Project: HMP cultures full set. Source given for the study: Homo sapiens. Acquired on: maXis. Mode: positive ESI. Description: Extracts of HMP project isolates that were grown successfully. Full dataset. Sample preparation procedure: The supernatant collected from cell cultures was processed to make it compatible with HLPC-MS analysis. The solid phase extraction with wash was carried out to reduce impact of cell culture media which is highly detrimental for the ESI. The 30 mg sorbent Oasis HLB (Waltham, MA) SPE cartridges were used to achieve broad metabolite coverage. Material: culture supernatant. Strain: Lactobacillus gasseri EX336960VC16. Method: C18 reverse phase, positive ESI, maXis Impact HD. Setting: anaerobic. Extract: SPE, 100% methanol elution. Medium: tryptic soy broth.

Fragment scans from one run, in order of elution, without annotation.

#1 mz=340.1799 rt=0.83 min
|m/z|Relative intensity|
|-----|-----|
|84.043|132|
|86.097|85|
|101.071|105|
|110.071|999|
|130.051|127|
|147.076|365|
|155.092|390|
|227.105|250|
|244.130|625|
|249.099|86|
|266.122|283|
|305.137|172|
|323.146|285|
|326.166|92|

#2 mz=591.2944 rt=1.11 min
|m/z|Relative intensity|
|-----|-----|
|157.097|138|
|223.156|586|
|248.017|95|
|251.149|203|
|265.131|124|
|290.142|92|
|312.054|118|
|332.129|226|
|332.158|233|
|468.517|98|
|502.108|108|
|517.760|157|
|581.795|111|
|591.293|999|

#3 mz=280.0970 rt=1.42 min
|m/z|Relative intensity|
|-----|-----|
|84.962|70|
|107.046|166|
|136.074|122|
|139.010|76|
|154.073|93|
|155.082|337|
|156.091|70|
|163.006|74|
|193.013|95|
|222.998|84|
|229.044|219|
|261.122|554|
|262.114|103|
|280.097|999|

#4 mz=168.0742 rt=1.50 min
|m/z|Relative intensity|
|-----|-----|
|84.960|999|
|102.970|155|
|109.065|366|
|109.086|169|
|133.039|127|
|139.126|232|
|140.950|183|
|141.147|169|
|145.057|500|
|150.057|190|
|151.097|176|
|151.124|155|
|162.007|211|
|165.887|169|

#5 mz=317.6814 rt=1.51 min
|m/z|Relative intensity|
|-----|-----|
|84.082|565|
|101.071|142|
|129.101|722|
|136.074|999|
|147.112|163|
|227.099|417|
|244.128|421|
|244.168|270|
|245.132|221|
|255.115|239|
|256.166|169|
|286.166|799|
|292.162|268|
|300.171|215|

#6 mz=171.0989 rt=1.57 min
|m/z|Relative intensity|
|-----|-----|
|78.997|85|
|109.100|111|
|111.081|119|
|112.036|89|
|125.991|94|
|130.004|187|
|134.038|140|
|135.117|115|
|144.079|106|
|150.014|208|
|152.956|106|
|153.094|128|
|160.028|123|
|171.099|999|

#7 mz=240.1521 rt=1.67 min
|m/z|Relative intensity|
|-----|-----|
|86.096|999|
|94.079|92|
|110.073|379|
|129.108|89|
|138.067|122|
|153.040|89|
|166.063|340|
|178.131|92|
|197.123|92|
|203.105|115|
|223.121|102|
|225.121|129|
|234.126|105|
|235.119|481|

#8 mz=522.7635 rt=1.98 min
|m/z|Relative intensity|
|-----|-----|
|84.046|182|
|84.082|261|
|86.098|461|
|129.101|338|
|131.116|309|
|148.059|429|
|185.092|265|
|213.125|327|
|235.090|193|
|240.135|396|
|242.142|236|
|314.141|240|
|332.141|999|
|521.236|243|

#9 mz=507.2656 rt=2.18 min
|m/z|Relative intensity|
|-----|-----|
|84.079|99|
|110.071|303|
|111.075|45|
|129.102|144|
|147.114|65|
|226.156|44|
|244.165|282|
|266.159|114|
|371.686|41|
|377.196|51|
|385.687|36|
|395.203|37|
|438.736|42|
|507.265|999|

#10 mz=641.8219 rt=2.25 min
|m/z|Relative intensity|
|-----|-----|
|110.071|153|
|166.061|106|
|217.118|321|
|235.119|156|
|241.111|106|
|266.127|98|
|269.107|326|
|314.170|999|
|315.173|162|
|397.165|223|
|485.238|180|
|485.741|126|
|533.764|164|
|641.822|688|

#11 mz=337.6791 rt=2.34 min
|m/z|Relative intensity|
|-----|-----|
|84.044|71|
|115.087|31|
|130.050|199|
|136.075|92|
|143.117|718|
|144.120|65|
|147.077|186|
|171.112|184|
|227.103|93|
|233.128|162|
|244.129|999|
|245.132|153|
|261.123|148|
|268.163|31|

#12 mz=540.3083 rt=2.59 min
|m/z|Relative intensity|
|-----|-----|
|86.096|175|
|155.117|146|
|183.113|78|
|183.149|120|
|200.139|693|
|201.143|79|
|211.144|83|
|215.139|999|
|216.142|113|
|228.134|199|
|308.197|85|
|316.186|79|
|417.740|115|
|418.241|82|

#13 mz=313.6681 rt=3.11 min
|m/z|Relative intensity|
|-----|-----|
|86.099|109|
|116.070|626|
|117.074|78|
|160.049|466|
|178.061|636|
|188.044|117|
|200.167|77|
|206.056|606|
|231.085|79|
|255.122|134|
|273.134|999|
|274.136|265|
|301.129|831|
|302.131|92|

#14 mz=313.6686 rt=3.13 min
|m/z|Relative intensity|
|-----|-----|
|86.098|135|
|116.071|740|
|117.074|47|
|132.054|73|
|160.049|159|
|178.060|351|
|183.149|74|
|186.098|74|
|188.044|158|
|206.055|327|
|273.134|999|
|274.137|171|
|301.129|757|
|302.135|142|

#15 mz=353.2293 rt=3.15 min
|m/z|Relative intensity|
|-----|-----|
|133.085|48|
|151.131|46|
|156.048|46|
|175.123|43|
|191.065|41|
|227.078|60|
|233.086|63|
|249.102|66|
|252.046|48|
|257.151|44|
|317.060|94|
|351.178|97|
|351.212|359|
|353.231|999|

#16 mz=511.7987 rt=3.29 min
|m/z|Relative intensity|
|-----|-----|
|133.063|82|
|142.086|206|
|143.089|41|
|213.090|103|
|230.114|999|
|231.118|110|
|254.212|837|
|255.214|211|
|337.221|105|
|365.214|186|
|401.281|173|
|402.290|41|
|429.275|165|
|430.275|59|

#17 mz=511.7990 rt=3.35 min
|m/z|Relative intensity|
|-----|-----|
|126.092|269|
|142.086|980|
|213.124|245|
|215.140|264|
|230.115|677|
|245.129|221|
|254.168|178|
|254.210|999|
|255.211|331|
|270.238|451|
|285.089|168|
|318.185|168|
|401.284|183|
|509.690|173|

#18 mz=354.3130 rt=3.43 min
|m/z|Relative intensity|
|-----|-----|
|85.104|44|
|115.087|180|
|119.000|44|
|133.064|44|
|183.176|59|
|240.235|302|
|241.246|38|
|257.100|34|
|284.113|40|
|290.216|41|
|307.069|38|
|319.115|40|
|332.086|34|
|354.310|999|

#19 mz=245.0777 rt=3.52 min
|m/z|Relative intensity|
|-----|-----|
|120.082|85|
|125.984|65|
|131.008|53|
|131.030|90|
|161.079|60|
|167.032|75|
|177.985|55|
|197.053|95|
|202.949|45|
|203.884|55|
|213.036|55|
|214.967|53|
|218.060|65|
|245.080|999|

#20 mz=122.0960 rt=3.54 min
|m/z|Relative intensity|
|-----|-----|
|105.071|999|
|105.330|52|
|122.095|161|

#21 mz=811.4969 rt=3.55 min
|m/z|Relative intensity|
|-----|-----|
|80.949|49|
|142.084|151|
|143.091|46|
|229.147|87|
|245.114|54|
|254.168|48|
|254.211|999|
|255.211|199|
|263.137|48|
|355.096|58|
|383.240|60|
|429.266|118|
|450.881|48|
|811.493|460|

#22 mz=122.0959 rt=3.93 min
|m/z|Relative intensity|
|-----|-----|
|79.055|141|
|105.069|999|
|117.000|51|
|122.093|613|

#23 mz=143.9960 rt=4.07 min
|m/z|Relative intensity|
|-----|-----|
|84.957|178|
|104.008|318|
|116.057|106|
|122.019|999|
|122.999|87|
|125.094|49|

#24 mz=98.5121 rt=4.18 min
|m/z|Relative intensity|
|-----|-----|
|82.995|93|
|83.998|137|
|84.995|115|
|87.003|999|
|88.006|97|
|88.027|126|
|96.008|406|
|97.008|190|

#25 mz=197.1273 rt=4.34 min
|m/z|Relative intensity|
|-----|-----|
|87.068|110|
|97.022|114|
|115.959|110|
|139.109|114|
|149.014|105|
|156.982|114|
|159.047|128|
|169.131|128|
|170.131|114|
|173.012|123|
|174.970|128|
|174.993|265|
|195.034|128|
|197.130|999|

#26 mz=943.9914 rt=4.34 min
|m/z|Relative intensity|
|-----|-----|
|86.093|116|
|116.073|152|
|149.008|129|
|155.029|143|
|283.929|116|
|338.098|112|
|359.900|165|
|434.850|112|
|453.924|112|
|573.691|205|
|595.995|187|
|657.845|134|
|872.210|120|
|944.003|999|

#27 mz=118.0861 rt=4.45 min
|m/z|Relative intensity|
|-----|-----|
|94.013|85|
|118.086|999|

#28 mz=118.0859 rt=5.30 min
|m/z|Relative intensity|
|-----|-----|
|94.941|82|
|118.086|999|

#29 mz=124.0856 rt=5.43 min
|m/z|Relative intensity|
|-----|-----|
|80.047|76|
|83.059|57|
|84.941|57|
|84.962|111|
|107.058|73|
|115.963|76|
|124.087|999|

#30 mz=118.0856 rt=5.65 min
|m/z|Relative intensity|
|-----|-----|
|94.943|47|
|101.938|97|
|104.021|84|
|118.089|999|

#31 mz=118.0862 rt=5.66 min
|m/z|Relative intensity|
|-----|-----|
|75.926|60|
|89.106|48|
|94.943|96|
|118.088|999|

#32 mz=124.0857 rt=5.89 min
|m/z|Relative intensity|
|-----|-----|
|84.960|151|
|96.056|93|
|106.048|90|
|115.958|104|
|124.087|999|

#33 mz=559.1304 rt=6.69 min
|m/z|Relative intensity|
|-----|-----|
|123.043|36|
|142.038|38|
|191.995|65|
|225.047|51|
|276.837|38|
|283.049|35|
|301.061|33|
|311.034|36|
|354.220|33|
|373.100|46|
|374.095|66|
|391.213|40|
|445.971|33|
|559.133|999|

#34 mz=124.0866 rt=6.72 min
|m/z|Relative intensity|
|-----|-----|
|83.061|128|
|116.964|80|
|117.961|118|
|124.085|999|

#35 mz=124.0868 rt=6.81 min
|m/z|Relative intensity|
|-----|-----|
|106.077|74|
|124.085|999|

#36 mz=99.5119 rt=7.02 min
|m/z|Relative intensity|
|-----|-----|
|87.006|143|
|88.004|332|
|89.005|126|
|97.009|999|

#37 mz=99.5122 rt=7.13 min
|m/z|Relative intensity|
|-----|-----|
|79.001|114|
|88.003|185|
|96.007|87|
|97.010|999|
|98.006|322|

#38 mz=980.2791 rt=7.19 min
|m/z|Relative intensity|
|-----|-----|
|167.056|273|
|225.044|424|
|239.094|999|
|281.051|385|
|295.102|482|
|299.060|765|
|300.065|290|
|355.068|947|
|429.089|755|
|430.088|416|
|431.093|306|
|503.104|616|
|504.111|306|
|505.102|320|

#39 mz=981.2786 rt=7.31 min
|m/z|Relative intensity|
|-----|-----|
|149.045|303|
|167.055|290|
|221.084|372|
|225.043|537|
|239.094|748|
|285.010|377|
|299.059|999|
|355.070|610|
|359.027|421|
|429.087|957|
|430.089|446|
|503.101|418|
|504.104|336|
|505.107|274|

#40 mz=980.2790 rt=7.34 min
|m/z|Relative intensity|
|-----|-----|
|147.068|234|
|149.044|487|
|225.044|446|
|239.094|708|
|281.049|294|
|299.064|612|
|300.059|237|
|344.975|217|
|355.069|553|
|359.035|266|
|429.087|999|
|430.087|292|
|503.107|606|
|504.099|285|

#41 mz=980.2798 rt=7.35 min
|m/z|Relative intensity|
|-----|-----|
|149.045|266|
|167.056|190|
|221.084|318|
|225.041|250|
|239.095|705|
|295.102|259|
|299.063|725|
|355.069|999|
|356.072|214|
|429.088|885|
|430.093|443|
|503.107|613|
|504.106|431|
|505.106|328|

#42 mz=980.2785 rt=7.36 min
|m/z|Relative intensity|
|-----|-----|
|149.046|328|
|221.085|466|
|225.041|492|
|239.094|526|
|281.052|281|
|299.062|986|
|355.072|999|
|356.070|307|
|359.025|343|
|429.091|927|
|430.089|542|
|431.086|343|
|503.106|700|
|504.105|438|

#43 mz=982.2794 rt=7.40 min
|m/z|Relative intensity|
|-----|-----|
|149.045|372|
|221.083|286|
|225.042|450|
|239.095|490|
|299.062|658|
|300.060|238|
|355.068|755|
|356.072|270|
|359.028|315|
|429.088|999|
|430.091|439|
|431.089|261|
|503.105|659|
|505.109|280|

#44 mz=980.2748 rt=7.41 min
|m/z|Relative intensity|
|-----|-----|
|167.054|255|
|225.044|390|
|239.095|571|
|281.053|255|
|295.104|232|
|299.062|759|
|355.071|719|
|357.064|236|
|359.026|440|
|429.088|999|
|430.087|405|
|503.108|788|
|504.107|337|
|505.105|252|

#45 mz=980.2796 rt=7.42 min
|m/z|Relative intensity|
|-----|-----|
|225.042|302|
|239.096|529|
|281.052|285|
|299.063|819|
|355.071|591|
|356.069|250|
|359.030|361|
|429.088|999|
|430.087|368|
|431.090|270|
|503.108|710|
|504.114|311|
|505.108|245|
|980.279|310|

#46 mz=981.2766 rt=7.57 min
|m/z|Relative intensity|
|-----|-----|
|149.043|373|
|221.084|261|
|225.043|336|
|239.096|636|
|281.051|256|
|299.062|847|
|355.069|999|
|356.070|270|
|359.027|356|
|429.091|993|
|430.089|366|
|431.086|279|
|503.110|707|
|504.116|347|

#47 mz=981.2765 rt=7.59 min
|m/z|Relative intensity|
|-----|-----|
|149.044|312|
|221.081|279|
|225.043|501|
|239.095|609|
|281.053|386|
|299.061|950|
|355.071|999|
|356.069|245|
|359.026|353|
|429.088|973|
|430.091|367|
|431.085|295|
|503.108|766|
|504.108|408|

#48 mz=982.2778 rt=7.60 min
|m/z|Relative intensity|
|-----|-----|
|221.083|336|
|225.041|357|
|239.095|653|
|281.050|381|
|299.062|958|
|300.064|331|
|355.069|659|
|356.070|256|
|429.088|999|
|430.087|437|
|431.091|331|
|503.107|970|
|504.108|382|
|980.281|257|

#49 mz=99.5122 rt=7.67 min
|m/z|Relative intensity|
|-----|-----|
|78.998|261|
|88.005|652|
|88.028|68|
|88.081|87|
|89.002|304|
|97.010|999|
|98.008|211|

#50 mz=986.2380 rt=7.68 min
|m/z|Relative intensity|
|-----|-----|
|149.044|307|
|225.044|285|
|239.093|355|
|299.063|573|
|300.063|272|
|301.060|256|
|355.072|429|
|356.070|230|
|429.089|461|
|430.091|283|
|431.085|345|
|504.109|309|
|505.105|393|
|986.239|999|

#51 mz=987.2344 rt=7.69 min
|m/z|Relative intensity|
|-----|-----|
|149.043|205|
|167.056|170|
|239.096|223|
|299.063|379|
|301.056|210|
|355.068|223|
|356.071|223|
|357.069|279|
|430.086|224|
|431.086|344|
|505.114|332|
|506.108|188|
|985.233|999|
|987.230|996|

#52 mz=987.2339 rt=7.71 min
|m/z|Relative intensity|
|-----|-----|
|239.093|204|
|299.062|306|
|300.064|156|
|301.060|163|
|355.071|193|
|356.067|172|
|357.067|157|
|429.086|202|
|430.091|229|
|431.086|273|
|432.093|170|
|504.110|207|
|985.235|999|
|987.234|688|

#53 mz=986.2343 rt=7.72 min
|m/z|Relative intensity|
|-----|-----|
|149.044|495|
|167.054|375|
|225.042|453|
|239.095|760|
|299.062|893|
|301.062|372|
|355.071|544|
|429.085|573|
|430.094|469|
|431.086|765|
|503.109|393|
|504.109|387|
|505.104|529|
|986.233|999|

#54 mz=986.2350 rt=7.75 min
|m/z|Relative intensity|
|-----|-----|
|225.043|379|
|239.094|499|
|299.062|722|
|300.062|464|
|301.059|493|
|355.070|520|
|357.069|460|
|429.090|588|
|430.086|537|
|431.086|694|
|503.106|391|
|504.112|446|
|505.104|551|
|986.230|999|

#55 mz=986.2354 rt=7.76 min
|m/z|Relative intensity|
|-----|-----|
|149.044|393|
|225.044|380|
|239.094|661|
|299.063|629|
|300.064|402|
|355.071|453|
|356.070|342|
|357.063|379|
|359.027|340|
|429.091|426|
|430.089|350|
|431.090|494|
|505.105|469|
|986.234|999|

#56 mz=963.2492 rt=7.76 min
|m/z|Relative intensity|
|-----|-----|
|149.043|324|
|167.053|313|
|207.034|213|
|225.043|450|
|239.095|999|
|281.050|211|
|299.059|865|
|355.070|599|
|356.070|213|
|359.030|658|
|415.037|196|
|429.090|645|
|430.086|200|
|503.114|260|

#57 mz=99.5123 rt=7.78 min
|m/z|Relative intensity|
|-----|-----|
|88.005|381|
|89.003|198|
|94.000|154|
|97.009|999|
|98.006|169|

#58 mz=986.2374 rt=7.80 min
|m/z|Relative intensity|
|-----|-----|
|147.064|328|
|225.041|595|
|239.095|666|
|299.061|999|
|300.059|371|
|301.059|508|
|355.071|547|
|356.071|442|
|357.070|353|
|429.089|509|
|430.087|381|
|431.087|617|
|505.110|380|
|986.239|898|

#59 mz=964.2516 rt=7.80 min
|m/z|Relative intensity|
|-----|-----|
|147.065|239|
|149.047|408|
|221.083|265|
|225.042|622|
|239.093|747|
|281.050|279|
|285.012|347|
|299.061|999|
|355.068|486|
|359.026|536|
|429.090|496|
|430.089|308|
|431.088|244|
|503.110|483|

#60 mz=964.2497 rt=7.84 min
|m/z|Relative intensity|
|-----|-----|
|149.044|243|
|225.041|391|
|227.039|195|
|239.091|423|
|299.060|999|
|300.060|225|
|355.070|634|
|356.075|185|
|359.028|314|
|360.031|201|
|429.086|847|
|431.088|272|
|503.100|370|
|504.103|284|

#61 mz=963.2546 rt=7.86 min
|m/z|Relative intensity|
|-----|-----|
|149.044|282|
|167.054|242|
|221.083|269|
|225.044|634|
|239.093|668|
|281.050|379|
|285.008|251|
|299.064|999|
|355.072|584|
|359.027|542|
|360.032|243|
|429.089|610|
|503.108|616|
|504.110|257|

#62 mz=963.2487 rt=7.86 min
|m/z|Relative intensity|
|-----|-----|
|149.043|266|
|225.044|328|
|239.094|611|
|281.051|235|
|299.063|999|
|300.062|237|
|355.070|644|
|359.028|275|
|360.027|241|
|415.038|210|
|429.087|558|
|430.089|190|
|503.107|612|
|504.108|204|

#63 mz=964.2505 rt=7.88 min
|m/z|Relative intensity|
|-----|-----|
|149.044|254|
|225.043|303|
|239.095|655|
|299.060|971|
|300.060|277|
|355.068|999|
|356.069|240|
|357.074|220|
|359.028|300|
|429.088|798|
|430.085|308|
|431.087|280|
|503.107|625|
|504.112|327|

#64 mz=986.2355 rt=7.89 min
|m/z|Relative intensity|
|-----|-----|
|225.045|325|
|239.095|513|
|299.061|703|
|300.063|359|
|301.059|308|
|355.070|494|
|356.071|272|
|429.089|428|
|430.092|351|
|431.086|481|
|503.106|353|
|504.110|311|
|505.107|457|
|986.235|999|

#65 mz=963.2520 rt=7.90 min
|m/z|Relative intensity|
|-----|-----|
|149.044|245|
|221.084|282|
|225.042|482|
|239.094|914|
|281.053|262|
|299.060|965|
|300.061|225|
|355.070|999|
|356.075|276|
|359.030|272|
|429.088|850|
|430.089|397|
|503.108|404|
|504.109|308|

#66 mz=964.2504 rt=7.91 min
|m/z|Relative intensity|
|-----|-----|
|149.045|199|
|167.054|280|
|221.084|214|
|225.041|364|
|239.093|571|
|285.010|199|
|299.061|999|
|355.072|597|
|356.070|280|
|359.027|393|
|429.089|937|
|430.087|373|
|431.087|273|
|503.106|380|

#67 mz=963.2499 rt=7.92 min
|m/z|Relative intensity|
|-----|-----|
|149.045|437|
|221.086|295|
|225.043|432|
|239.094|872|
|267.000|264|
|285.011|303|
|299.061|999|
|300.062|276|
|355.070|460|
|359.028|326|
|429.088|833|
|430.088|291|
|431.086|275|
|503.101|448|

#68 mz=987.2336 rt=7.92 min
|m/z|Relative intensity|
|-----|-----|
|149.044|179|
|225.043|326|
|239.093|243|
|240.095|189|
|299.064|381|
|300.062|198|
|301.059|286|
|355.072|188|
|361.026|153|
|429.085|171|
|431.092|250|
|506.109|184|
|985.235|999|
|987.240|721|

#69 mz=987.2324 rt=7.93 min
|m/z|Relative intensity|
|-----|-----|
|149.047|160|
|225.044|374|
|239.097|265|
|299.064|325|
|355.070|276|
|356.067|292|
|357.068|245|
|430.089|289|
|431.088|278|
|432.092|180|
|504.110|166|
|506.110|201|
|985.237|999|
|987.234|841|

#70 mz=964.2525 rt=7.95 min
|m/z|Relative intensity|
|-----|-----|
|149.046|249|
|221.084|213|
|225.043|319|
|239.095|638|
|281.052|226|
|299.061|999|
|300.066|211|
|355.071|691|
|356.068|211|
|359.030|361|
|429.090|696|
|430.091|209|
|431.086|207|
|503.110|441|

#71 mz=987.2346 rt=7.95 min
|m/z|Relative intensity|
|-----|-----|
|149.044|237|
|225.042|240|
|239.095|193|
|240.093|165|
|299.062|281|
|301.058|207|
|357.070|187|
|429.086|161|
|431.085|306|
|432.089|187|
|504.103|181|
|505.110|220|
|985.233|999|
|987.234|718|

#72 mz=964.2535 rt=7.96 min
|m/z|Relative intensity|
|-----|-----|
|149.044|264|
|225.043|255|
|239.095|877|
|281.049|266|
|295.101|232|
|299.061|900|
|355.071|999|
|356.069|369|
|357.069|229|
|359.029|459|
|415.041|212|
|429.090|729|
|430.090|334|
|503.108|597|

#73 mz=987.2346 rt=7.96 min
|m/z|Relative intensity|
|-----|-----|
|149.044|208|
|225.040|279|
|239.093|439|
|240.095|201|
|299.064|405|
|300.064|213|
|301.060|277|
|355.070|280|
|360.027|215|
|430.089|207|
|431.088|209|
|505.105|201|
|985.236|999|
|987.235|732|

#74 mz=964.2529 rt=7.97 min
|m/z|Relative intensity|
|-----|-----|
|149.045|303|
|167.054|213|
|225.042|410|
|239.095|656|
|281.050|226|
|299.060|999|
|355.070|720|
|356.073|284|
|357.069|231|
|359.031|317|
|429.089|768|
|430.092|385|
|503.105|390|
|504.108|288|

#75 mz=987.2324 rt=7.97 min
|m/z|Relative intensity|
|-----|-----|
|149.045|261|
|225.042|213|
|239.095|278|
|299.061|372|
|300.059|241|
|301.063|260|
|356.069|155|
|357.069|248|
|429.088|173|
|430.091|171|
|431.088|324|
|505.110|224|
|985.237|999|
|987.233|774|

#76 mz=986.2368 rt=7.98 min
|m/z|Relative intensity|
|-----|-----|
|225.044|421|
|239.095|818|
|299.062|777|
|301.059|398|
|355.073|481|
|356.071|451|
|357.066|602|
|429.091|724|
|430.089|536|
|431.085|650|
|503.107|472|
|504.108|469|
|505.106|664|
|986.235|999|

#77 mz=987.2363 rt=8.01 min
|m/z|Relative intensity|
|-----|-----|
|239.094|188|
|299.064|291|
|300.061|162|
|301.059|135|
|355.069|152|
|356.070|160|
|357.067|167|
|429.089|183|
|430.086|170|
|431.085|213|
|505.105|173|
|506.109|144|
|985.232|999|
|987.230|750|

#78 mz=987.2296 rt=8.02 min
|m/z|Relative intensity|
|-----|-----|
|225.043|198|
|239.096|257|
|241.092|184|
|299.062|266|
|301.060|203|
|355.071|175|
|356.071|244|
|357.069|209|
|429.087|181|
|430.089|238|
|431.088|289|
|505.105|293|
|985.234|999|
|987.230|898|

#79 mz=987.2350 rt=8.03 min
|m/z|Relative intensity|
|-----|-----|
|239.093|242|
|299.061|259|
|300.062|174|
|355.070|236|
|356.070|165|
|357.069|157|
|429.091|197|
|430.092|274|
|431.085|217|
|432.087|158|
|504.111|183|
|505.101|221|
|985.236|999|
|987.228|946|

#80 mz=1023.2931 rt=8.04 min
|m/z|Relative intensity|
|-----|-----|
|149.046|550|
|167.056|241|
|225.040|388|
|239.094|521|
|299.062|999|
|300.061|257|
|301.064|303|
|355.069|719|
|359.026|480|
|360.025|321|
|429.086|853|
|430.087|295|
|503.108|442|
|504.115|288|

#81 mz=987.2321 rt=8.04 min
|m/z|Relative intensity|
|-----|-----|
|225.044|253|
|239.096|304|
|240.095|209|
|299.061|284|
|300.064|187|
|301.058|171|
|355.068|204|
|356.072|172|
|429.086|198|
|430.087|226|
|431.086|204|
|505.106|187|
|985.234|999|
|987.231|882|

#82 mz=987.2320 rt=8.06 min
|m/z|Relative intensity|
|-----|-----|
|225.042|228|
|239.095|361|
|240.098|232|
|282.051|203|
|299.063|278|
|300.060|325|
|301.059|232|
|355.070|268|
|430.089|207|
|431.084|254|
|504.107|187|
|505.110|256|
|985.236|930|
|987.233|999|

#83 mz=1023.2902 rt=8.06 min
|m/z|Relative intensity|
|-----|-----|
|149.045|390|
|167.054|344|
|221.087|306|
|225.046|430|
|239.094|541|
|281.051|347|
|299.060|999|
|300.066|332|
|355.074|830|
|356.071|351|
|359.027|714|
|429.088|783|
|431.085|315|
|503.108|642|

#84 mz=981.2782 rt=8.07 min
|m/z|Relative intensity|
|-----|-----|
|149.045|322|
|221.085|348|
|225.043|446|
|239.095|800|
|281.050|318|
|295.103|297|
|299.062|999|
|300.061|283|
|355.070|841|
|359.030|429|
|429.089|995|
|430.088|361|
|503.107|869|
|504.108|314|

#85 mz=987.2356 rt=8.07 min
|m/z|Relative intensity|
|-----|-----|
|225.046|192|
|239.094|249|
|240.096|179|
|299.062|373|
|301.061|179|
|355.069|179|
|356.070|197|
|357.068|206|
|430.087|242|
|431.085|275|
|505.100|232|
|983.279|184|
|985.236|999|
|987.235|756|

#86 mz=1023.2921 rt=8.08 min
|m/z|Relative intensity|
|-----|-----|
|149.044|491|
|221.085|411|
|225.042|489|
|239.093|629|
|281.054|512|
|285.011|325|
|299.061|958|
|300.061|341|
|355.070|912|
|359.029|350|
|429.085|999|
|430.087|315|
|503.106|686|
|504.109|375|

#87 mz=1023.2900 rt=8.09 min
|m/z|Relative intensity|
|-----|-----|
|221.082|319|
|225.044|536|
|239.095|810|
|266.996|204|
|281.051|212|
|285.012|338|
|295.102|263|
|299.061|993|
|355.069|553|
|356.072|204|
|359.029|442|
|429.090|999|
|430.089|338|
|503.106|500|

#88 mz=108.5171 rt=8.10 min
|m/z|Relative intensity|
|-----|-----|
|91.117|999|
|92.050|441|
|98.512|911|
|99.513|940|

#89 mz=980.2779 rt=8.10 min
|m/z|Relative intensity|
|-----|-----|
|149.045|349|
|167.055|271|
|221.085|402|
|225.043|361|
|239.094|711|
|281.050|298|
|295.101|230|
|299.062|999|
|355.070|806|
|359.027|301|
|429.088|934|
|430.090|346|
|503.107|664|
|504.108|316|

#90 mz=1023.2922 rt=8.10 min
|m/z|Relative intensity|
|-----|-----|
|221.085|341|
|225.043|618|
|226.042|340|
|239.094|999|
|281.050|387|
|299.063|905|
|355.070|748|
|356.073|401|
|359.031|435|
|360.028|433|
|429.085|583|
|430.086|328|
|503.107|767|
|504.113|362|

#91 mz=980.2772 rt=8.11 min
|m/z|Relative intensity|
|-----|-----|
|149.045|342|
|167.056|240|
|221.083|301|
|225.043|477|
|239.096|782|
|295.103|286|
|299.061|999|
|355.070|897|
|356.072|290|
|359.029|328|
|429.089|905|
|430.089|371|
|503.108|857|
|504.109|314|
